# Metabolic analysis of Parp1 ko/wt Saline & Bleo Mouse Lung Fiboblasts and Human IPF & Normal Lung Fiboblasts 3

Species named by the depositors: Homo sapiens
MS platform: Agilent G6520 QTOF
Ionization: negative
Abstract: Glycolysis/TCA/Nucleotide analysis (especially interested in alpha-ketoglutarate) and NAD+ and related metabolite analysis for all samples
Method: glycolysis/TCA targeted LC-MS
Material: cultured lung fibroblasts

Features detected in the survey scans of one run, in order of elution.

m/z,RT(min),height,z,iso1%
259.917,26.53,8.5e2,-,-
171.136,26.53,5.4e2,-,-
235.179,26.53,4.7e2,-,-
982.767,26.55,5.7e2,-,-
253.019,26.55,5.3e2,-,-
197.805,26.55,4.6e2,-,-
212.930,26.57,5.2e2,-,-
272.880,26.57,4.9e2,-,-
983.994,26.60,8.8e2,-,-
335.899,26.62,7.6e2,-,-
313.907,26.62,6.2e2,-,-
989.014,26.62,5.7e2,-,-
305.020,26.62,4.5e2,-,-
116.965,26.65,6.2e2,-,-
274.052,26.65,4.3e2,-,-
263.050,26.67,8.0e2,-,-
253.015,26.67,5.2e2,-,-
255.821,26.68,7.3e2,-,-
173.075,26.70,5.8e2,-,-
162.837,26.75,4.5e2,-,-
1063.019,26.77,9.8e2,-,-
173.079,26.77,6.6e2,-,-
115.077,26.77,6.0e2,-,-
241.213,26.77,5.1e2,-,-
339.029,26.77,4.9e2,-,-
171.102,26.78,4.8e2,-,-
248.045,26.80,8.1e2,-,-
882.025,26.80,6.7e2,-,-
259.814,26.80,4.4e2,-,-
1005.968,26.82,8.3e2,-,-
958.245,26.82,5.0e2,-,-
287.909,26.83,6.1e2,-,-
176.980,26.83,5.3e2,-,-
248.968,26.83,4.6e2,-,-
310.900,26.87,8.3e2,-,-
276.931,26.87,6.2e2,-,-
214.914,26.87,5.1e2,-,-
219.845,26.87,4.6e2,-,-
197.807,26.88,8.0e2,-,-
255.821,26.90,9.4e2,-,-
152.934,26.90,6.6e2,-,-
263.053,26.90,6.3e2,-,-
195.810,26.92,9.8e2,-,-
257.819,26.92,8.3e2,-,-
186.972,26.92,6.4e2,-,-
177.038,26.92,6.2e2,-,-
116.971,26.92,5.8e2,-,-
297.823,26.92,4.4e2,-,-
517.271,26.92,4.3e2,-,-
337.895,26.93,5.3e2,-,-
416.264,26.93,4.6e2,-,-
209.068,26.95,5.8e2,-,-
581.951,26.95,4.9e2,-,-
489.277,26.97,8.1e2,-,-
1177.232,26.97,6.3e2,-,-
260.916,26.97,5.8e2,-,-
119.135,26.98,9.7e2,-,-
257.817,27.00,7.7e2,-,-
116.966,27.00,7.2e2,-,-
248.040,27.02,7.1e2,-,-
663.349,27.02,7.0e2,-,-
501.266,27.02,5.6e2,-,-
978.985,27.03,8.6e2,-,-
709.940,27.03,5.8e2,-,-
305.021,27.03,4.5e2,-,-
253.018,27.05,4.6e2,-,-
1080.007,27.07,8.2e2,-,-
1010.019,27.07,6.3e2,-,-
1007.997,27.08,8.4e2,-,-
856.979,27.08,7.1e2,-,-
177.040,27.08,6.6e2,-,-
607.380,27.08,5.6e2,-,-
882.012,27.08,5.3e2,-,-
515.288,27.10,6.7e2,-,-
423.090,27.10,4.8e2,-,-
444.239,27.12,7.6e2,-,-
186.971,27.12,7.1e2,-,-
444.967,27.12,5.2e2,-,-
174.057,27.13,6.2e2,-,-
297.240,27.13,5.8e2,-,-
661.371,27.15,7.8e2,-,-
459.306,27.15,5.9e2,-,-
472.248,27.15,4.6e2,-,-
513.293,27.17,8.2e2,-,-
497.282,27.17,6.1e2,-,-
499.283,27.17,4.4e2,-,-
635.357,27.18,8.9e2,-,-
234.924,27.18,7.1e2,-,-
503.274,27.20,8.2e2,-,-
263.051,27.20,7.3e2,-,-
416.266,27.20,6.2e2,-,-
517.278,27.20,4.4e2,-,-
1079.999,27.22,7.1e2,-,-
390.252,27.22,5.2e2,-,-
117.001,27.22,4.8e2,-,-
257.924,27.22,4.4e2,-,-
591.336,27.22,4.3e2,-,-
1008.004,27.23,8.8e2,-,-
253.214,27.23,8.2e2,-,-
171.100,27.23,7.8e2,-,-
